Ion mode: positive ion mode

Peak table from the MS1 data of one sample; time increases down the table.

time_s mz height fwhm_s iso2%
172 186.960 1.9e1 4 -
174 112.018 8.2e0 4 -
175 155.005 2.4e1 5 -
175 130.006 7.1e0 5 -
175 110.018 1.1e1 5 -
176 247.139 6.1e0 3 -
176 135.104 3.8e1 4 -
177 328.207 2.3e1 3 -
177 158.012 1.5e1 4 -
177 114.976 1.3e1 5 -
178 182.975 9.1e0 6 -
179 111.018 1.8e1 4 -
179 235.069 1.8e1 3 -
179 117.941 6.5e0 5 -
180 102.013 7.1e0 14 -
180 100.509 9.1e0 5 -
181 137.966 5.1e0 4 -
182 112.957 8.1e0 3 -
182 127.041 7.1e0 3 -
182 155.006 2.2e1 4 -
182 298.108 1.6e1 2 -
183 130.970 3.5e1 40 -
183 182.983 1.4e1 5 -
183 185.989 1.2e1 11 -
183 142.962 7.1e0 3 -
184 186.963 2.0e1 5 -
184 106.993 5.1e0 4 -
185 100.514 7.1e0 4 -
185 139.989 5.1e0 3 -
186 156.966 6.2e0 7 -
186 147.048 6.1e0 3 -
186 111.983 1.1e1 5 -
187 201.012 7.1e0 3 -
187 112.966 7.1e0 7 -
188 102.092 2.2e1 12 -
188 158.005 2.1e1 9 -
189 114.967 1.2e1 4 -
189 241.890 5.1e0 4 -
190 201.022 8.1e0 5 -
191 111.021 2.2e1 26 -
